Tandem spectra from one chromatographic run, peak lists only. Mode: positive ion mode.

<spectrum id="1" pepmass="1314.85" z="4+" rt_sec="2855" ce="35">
<productMz>1603.0867 1877.1633 1906.2977 1939.6852 1942.8098 1950.8835 1951.9025 1953.7014 1964.3087 1970.0009 1971.6117 1988.9606 1994.0934 1999.6320</productMz>
<RelativeIntensity>13 19 21 15 27 16 33 100 35 21 24 18 40 25</RelativeIntensity>
</spectrum>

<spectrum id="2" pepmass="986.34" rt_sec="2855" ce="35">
<productMz>742.4929 865.7419 868.0162 898.4609 918.4962 941.4974 942.4883 943.2732 959.3357 965.5579 966.4183 968.0344 969.6260 970.4441</productMz>
<RelativeIntensity>19 18 20 14 19 44 30 13 45 48 16 29 100 14</RelativeIntensity>
</spectrum>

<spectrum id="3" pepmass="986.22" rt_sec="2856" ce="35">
<productMz>725.6302 742.6602 754.4120 847.0464 848.0077 868.1376 941.4871 942.8536 957.5623 964.4084 965.7111 967.9934 969.5801 970.9468</productMz>
<RelativeIntensity>14 25 16 13 17 21 55 26 17 19 90 17 100 21</RelativeIntensity>
</spectrum>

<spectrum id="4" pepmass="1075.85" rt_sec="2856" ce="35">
<productMz>501.5112 647.4882 672.1650 791.6961 797.5381 843.2333 860.4753 929.5592 947.6278 957.1989 983.3307 1006.7224 1054.4072 1058.2777</productMz>
<RelativeIntensity>3 15 11 4 3 8 13 4 8 12 7 12 100 12</RelativeIntensity>
</spectrum>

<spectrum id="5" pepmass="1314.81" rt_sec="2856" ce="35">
<productMz>796.3197 827.6378 1051.0881 1083.1704 1179.3113 1265.6709</productMz>
<RelativeIntensity>64 88 45 100 93 73</RelativeIntensity>
</spectrum>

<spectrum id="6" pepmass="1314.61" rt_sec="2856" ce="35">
<productMz>828.9802 844.4678 924.5509 991.1394 1059.0989 1186.5128 1238.6323 1255.8916 1259.9949 1279.9722 1286.6760 1294.6628 1295.6053 1296.8508</productMz>
<RelativeIntensity>24 19 19 22 40 39 35 47 100 100 27 27 33 40</RelativeIntensity>
</spectrum>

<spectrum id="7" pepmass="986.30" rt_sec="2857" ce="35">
<productMz>725.3785 742.7253 754.5057 825.9934 867.9667 918.0731 937.9772 941.6510 942.7128 959.4016 964.1016 965.8015 968.7094 969.4844</productMz>
<RelativeIntensity>20 22 35 20 28 38 44 25 37 19 24 66 21 100</RelativeIntensity>
</spectrum>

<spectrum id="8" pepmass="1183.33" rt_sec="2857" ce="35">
<productMz>725.0857 847.4124 971.9738 1038.4340 1065.8130 1080.5656 1091.1206 1105.9349 1113.5599 1127.8083 1132.1101 1150.6892 1156.3264 1158.9164</productMz>
<RelativeIntensity>17 17 14 21 15 28 18 18 15 14 22 100 49 79</RelativeIntensity>
</spectrum>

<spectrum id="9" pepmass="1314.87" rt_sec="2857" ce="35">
<productMz>573.5457 650.3268 791.0360 888.2264 951.8854 1052.7185 1072.0398 1087.0790 1088.5618 1096.1189 1283.1993 1287.9176 1289.3263</productMz>
<RelativeIntensity>31 100 74 45 20 16 31 93 29 11 79 24 54</RelativeIntensity>
</spectrum>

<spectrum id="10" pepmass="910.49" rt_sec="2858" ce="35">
<productMz>772.2217 814.2707 816.2514 837.5948 859.7570 861.8237 868.1997 868.9982 888.1336 889.0779 889.9836 892.4631 893.8317 898.5576</productMz>
<RelativeIntensity>31 57 34 51 55 42 100 31 29 63 36 49 71 30</RelativeIntensity>
</spectrum>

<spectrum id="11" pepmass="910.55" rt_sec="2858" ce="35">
<productMz>749.0557 755.2380 772.1539 801.4767 823.0443 838.2846 844.6026 861.6642 862.8436 868.1136 887.5190 889.7057 891.4955 893.4216</productMz>
<RelativeIntensity>34 49 35 35 42 97 53 42 36 70 42 87 100 41</RelativeIntensity>
</spectrum>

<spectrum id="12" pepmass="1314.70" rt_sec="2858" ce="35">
<productMz>569.8352 653.3339 742.5865 781.2147 829.8763 835.5833 880.7444 940.6711 1088.8646 1104.5577 1228.1532 1229.5408 1297.3340 1298.7926</productMz>
<RelativeIntensity>63 43 54 23 27 46 61 15 32 14 30 16 100 33</RelativeIntensity>
</spectrum>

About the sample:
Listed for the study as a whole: food metagenome, blank sample
Acquired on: LTQ-FT (Thermo Fisher Scientific)
Run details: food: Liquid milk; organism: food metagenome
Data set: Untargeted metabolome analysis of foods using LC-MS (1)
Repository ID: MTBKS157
